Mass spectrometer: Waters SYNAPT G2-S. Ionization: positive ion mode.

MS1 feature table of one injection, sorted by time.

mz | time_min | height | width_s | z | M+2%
154.977 | 2.33 | 3.6e2 | 10 | - | -
312.327 | 2.33 | 3.3e2 | 16 | - | -
140.961 | 2.33 | 3.2e2 | 6 | - | -
413.273 | 2.33 | 2.1e2 | 21 | - | -
187.122 | 2.33 | 1.8e2 | 19 | - | -
161.006 | 2.35 | 3.5e2 | 14 | - | -
138.982 | 2.35 | 1.9e2 | 10 | - | -
204.110 | 2.35 | 1.2e2 | 14 | - | -
199.176 | 2.37 | 2.4e2 | 19 | - | -
222.956 | 2.37 | 1.4e2 | 19 | - | -
197.125 | 2.39 | 3.2e2 | 9 | - | -
391.267 | 2.39 | 2.4e2 | 6 | - | -
184.881 | 2.39 | 1.7e2 | 18 | - | -
261.909 | 2.39 | 1.3e2 | 26 | - | -
171.973 | 2.39 | 9.0e1 | 13 | - | -
118.080 | 2.41 | 2.4e2 | 5 | - | -
279.862 | 2.41 | 2.4e2 | 5 | - | -
141.930 | 2.41 | 2.3e2 | 16 | - | -
133.059 | 2.41 | 1.3e2 | 14 | - | -
384.271 | 2.41 | 1.1e2 | 9 | - | -
131.944 | 2.41 | 8.6e1 | 9 | - | -
176.980 | 2.43 | 2.4e2 | 10 | - | -
246.863 | 2.43 | 1.8e2 | 18 | - | -
223.905 | 2.43 | 1.5e2 | 18 | - | -
142.960 | 2.43 | 1.4e2 | 18 | - | -
156.073 | 2.43 | 7.9e1 | 8 | - | -
182.187 | 2.43 | 7.5e1 | 12 | - | -
195.908 | 2.44 | 3.5e2 | 8 | - | -
140.960 | 2.44 | 2.3e2 | 14 | - | -
98.962 | 2.44 | 1.8e2 | 12 | - | -
133.921 | 2.44 | 1.5e2 | 30 | - | -
222.123 | 2.46 | 1.3e2 | 14 | - | -
414.275 | 2.46 | 1.3e2 | 10 | - | -
284.296 | 2.48 | 4.1e2 | 7 | - | -
241.883 | 2.48 | 2.8e2 | 11 | - | -
105.027 | 2.48 | 2.6e2 | 11 | - | -
126.981 | 2.48 | 2.3e2 | 27 | - | -
201.881 | 2.48 | 1.2e2 | 7 | - | -
190.931 | 2.50 | 3.0e2 | 9 | - | -
172.128 | 2.50 | 1.6e2 | 40 | - | -
